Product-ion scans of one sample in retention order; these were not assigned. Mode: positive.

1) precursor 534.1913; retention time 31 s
56.965	38
178.054	147
196.064	82
204.034	40
210.050	55
222.022	21
222.044	603
223.046	21
240.054	360
351.103	42
369.113	999
370.115	103
387.124	83

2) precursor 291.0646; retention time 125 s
52.064	41
66.916	50
84.960	102
95.966	48
100.895	50
140.068	257
204.934	86
206.049	611
224.061	86
250.038	694
268.049	999

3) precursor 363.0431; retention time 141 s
84.960	63
180.044	83
198.055	55
208.040	235
209.043	22
226.050	126
231.995	26
271.086	28
278.012	25
289.097	32
317.036	87
335.048	350
336.050	43
344.055	48
353.060	999
354.062	105
363.044	565

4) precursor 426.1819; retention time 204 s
84.080	42
92.127	40
113.059	43
171.102	57
191.049	165
192.057	407
214.918	52
232.927	80
254.152	53
323.119	52
339.114	999
340.117	90
352.146	249
426.183	73

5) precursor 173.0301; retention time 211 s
56.965	20
72.081	28
79.018	58
86.097	23
88.023	33
89.940	25
97.008	23
99.003	107
107.950	23
122.019	550
125.961	45
130.039	49
130.966	60
132.004	189
148.977	136
149.941	29
150.014	999
173.031	26

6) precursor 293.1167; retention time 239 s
56.965	49
135.117	46
153.127	26
185.086	22
203.096	153
221.106	52
229.075	420
247.085	999
248.089	24
265.096	66
270.104	21

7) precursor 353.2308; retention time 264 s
79.054	44
87.928	29
146.941	30
295.153	319
353.230	999

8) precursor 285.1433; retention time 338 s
62.982	999
88.997	52
104.992	145
119.049	110
132.987	77
249.186	20
285.143	979

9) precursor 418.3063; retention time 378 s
90.055	255
114.066	35
132.077	999
418.306	207

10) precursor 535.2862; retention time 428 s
104.107	36
104.992	999
116.992	107
135.003	26
195.003	26
327.227	34
369.238	126
467.298	172

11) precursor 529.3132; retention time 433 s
81.070	28
84.960	38
102.882	28
104.106	28
107.012	27
121.146	30
134.828	31
140.886	28
226.941	132
234.298	31
321.691	31
322.903	30
324.892	34
335.224	51
339.221	66
353.237	44
363.222	52
381.230	186
529.313	999

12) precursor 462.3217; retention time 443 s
81.034	172
343.195	999
361.205	117
417.231	53

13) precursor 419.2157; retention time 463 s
57.070	23
86.097	46
155.010	46
251.046	45
305.053	29
347.196	999
348.200	110
372.361	35
419.217	911

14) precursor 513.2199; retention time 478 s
234.233	22
373.211	931
374.216	120
445.233	999
446.236	138

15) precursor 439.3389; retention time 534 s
57.070	33
69.096	32
79.967	46
153.077	39
166.955	42
329.872	50
439.339	999
